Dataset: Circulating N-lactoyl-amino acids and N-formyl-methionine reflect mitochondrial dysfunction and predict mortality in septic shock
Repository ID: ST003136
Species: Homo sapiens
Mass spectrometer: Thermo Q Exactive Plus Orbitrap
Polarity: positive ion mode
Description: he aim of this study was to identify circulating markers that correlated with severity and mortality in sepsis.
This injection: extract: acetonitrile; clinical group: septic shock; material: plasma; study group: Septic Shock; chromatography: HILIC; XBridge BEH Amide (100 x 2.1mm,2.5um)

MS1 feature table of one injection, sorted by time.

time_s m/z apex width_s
350 814.499 4.7e5 11
350 884.021 4.3e5 8
350 78.107 4.3e5 13
350 405.035 4.1e5 8
350 704.979 3.7e5 10
350 720.516 3.7e5 14
350 616.977 3.4e5 9
350 786.984 3.1e5 13
350 486.488 2.9e5 16
350 93.667 2.8e5 13
350 87.218 2.6e5 15
350 406.131 2.4e5 15
350 246.951 2.3e5 10
350 606.955 2.1e5 13
350 75.556 1.4e5 5
351 172.980 7.4e5 33
351 186.984 6.0e5 24
351 949.483 3.6e5 14
351 961.465 3.1e5 16
351 843.520 2.8e5 8
351 973.945 2.2e5 16
351 108.249 1.7e5 30
352 267.110 1.2e6 6
352 333.139 1.1e6 6
352 90.977 7.9e5 36
352 433.035 5.1e5 31
352 867.482 4.3e5 15
352 896.502 4.1e5 9
352 84.556 3.9e5 10
352 104.976 2.6e5 18
352 745.622 2.5e5 32
352 964.956 2.2e5 10
352 747.001 1.9e5 5
352 541.951 1.2e5 7
353 683.058 1.1e6 5
353 213.022 9.5e5 7
353 625.016 6.3e5 6
353 543.014 5.7e5 5
353 789.020 5.6e5 3
353 570.012 5.4e5 6
353 652.014 4.7e5 5
353 847.063 4.2e5 5
353 693.015 3.3e5 6
353 497.146 3.2e5 6
353 929.067 2.6e5 5
353 868.991 2.0e5 20
353 442.950 2.0e5 26
355 151.048 1.1e6 6
355 84.044 9.8e5 7
355 379.007 9.8e5 6
355 461.011 8.3e5 6
355 765.061 7.7e5 6
355 152.032 6.9e5 6
355 707.019 5.9e5 5
355 207.014 5.1e5 6
355 529.010 4.6e5 5
355 540.991 3.4e5 6
355 377.028 3.4e5 5
355 441.094 2.9e5 5
355 663.994 2.7e5 8
355 871.025 2.2e5 5
355 523.097 2.1e5 5
356 845.023 4.3e5 14
356 634.975 2.1e5 8
356 149.018 1.8e5 30
357 282.043 4.3e5 13
357 364.046 4.2e5 8
357 517.990 2.4e5 16
357 687.956 1.2e5 6
358 104.956 6.1e5 14
358 314.020 5.7e5 7
358 104.980 4.9e5 14
358 422.994 4.9e5 6
358 268.854 4.2e5 32
358 105.005 4.0e5 28
358 268.950 3.4e5 12
358 292.976 3.4e5 13
358 645.041 3.0e5 7
358 128.947 2.9e5 22
358 186.911 2.9e5 31
358 286.100 2.8e5 7
358 664.997 2.7e5 18
358 669.002 2.7e5 6
358 263.137 2.4e5 6
358 269.031 2.2e5 12
358 446.049 1.9e5 9
358 528.053 1.9e5 8
358 193.008 1.5e5 5
359 235.027 1.2e6 7
359 109.060 1.1e6 7
359 399.033 9.9e5 6
359 269.018 9.6e5 33
359 87.977 7.0e5 36
359 340.991 6.9e5 8
359 481.035 6.0e5 7
359 105.028 5.8e5 22
359 563.038 5.8e5 6
359 257.009 4.6e5 6
359 197.065 4.3e5 6
359 251.983 3.9e5 8
359 175.083 3.6e5 6
359 504.997 3.2e5 5
359 341.031 3.1e5 8
359 241.154 3.1e5 7
359 756.959 3.0e5 29
359 587.000 2.6e5 6
359 110.071 2.6e5 7
359 219.046 2.5e5 6
359 633.955 2.1e5 10
359 269.986 1.9e5 11
359 797.961 1.7e5 16
360 128.948 8.1e5 15
360 362.095 5.7e5 6
360 460.924 3.8e5 22
360 155.043 3.7e5 7
360 259.027 3.5e5 7
360 133.061 3.1e5 7
360 973.445 2.2e5 11
360 915.904 1.6e5 9
360 246.951 1.5e5 6
360 505.036 1.5e5 7
360 149.023 1.1e5 10
362 250.102 8.6e5 6
362 109.026 3.0e5 6
362 152.020 1.9e5 6
363 261.046 8.1e5 6
363 217.082 7.3e5 6
363 239.064 7.0e5 5
363 321.017 5.7e5 6
363 891.443 4.6e5 5
363 104.981 4.2e5 24
363 283.028 3.6e5 5
363 365.031 3.3e5 5
363 414.108 2.5e5 5
363 403.020 2.4e5 6
363 657.415 2.2e5 21
363 332.106 2.1e5 5
363 391.997 1.8e5 28
363 323.020 1.5e5 5
364 481.428 2.4e5 25
364 686.936 2.0e5 14
365 624.929 2.8e5 32
365 331.111 2.6e5 5
365 926.881 2.4e5 8
365 639.873 2.0e5 18
365 850.942 1.8e5 11
365 669.395 1.7e5 9
365 171.149 1.7e5 6
365 129.002 1.6e5 21
366 296.009 1.1e6 6
366 384.072 8.8e5 6
366 214.056 7.8e5 7
366 533.908 6.8e5 21
366 176.103 6.4e5 6
366 398.975 6.0e5 5
366 159.076 5.6e5 5
366 302.070 5.3e5 7
366 253.999 5.1e5 7
366 378.062 4.2e5 7
366 378.012 4.1e5 5
366 420.957 4.0e5 5
366 140.068 3.9e5 30
366 627.891 3.8e5 15
366 357.008 3.5e5 5
366 296.060 3.4e5 10
366 399.927 3.0e5 22
366 460.015 3.0e5 5
366 466.076 2.8e5 5
366 548.079 2.5e5 7
366 319.970 2.4e5 5
366 542.018 2.0e5 5
366 105.042 1.9e5 17
366 266.923 1.6e5 8
366 460.065 1.4e5 7
366 610.853 1.3e5 7
366 542.068 1.3e5 8
367 264.119 7.3e5 6
367 492.907 7.0e5 21
367 504.888 5.1e5 20
367 376.993 4.7e5 5
367 709.894 4.2e5 20
367 400.972 2.4e5 5
367 856.861 1.9e5 11
367 616.413 1.8e5 14
367 459.921 1.3e5 14
368 182.115 8.4e5 6
368 697.914 8.2e5 21
368 586.891 7.8e5 20
368 779.917 7.3e5 20
368 520.919 6.6e5 21
368 914.902 5.6e5 22
368 791.898 5.0e5 18
368 542.927 2.9e5 22
368 721.876 2.4e5 10
368 938.862 2.0e5 5
368 774.856 1.9e5 12
368 892.918 1.9e5 15
368 510.936 1.6e5 13
368 529.944 1.5e5 11
368 253.974 1.2e5 8
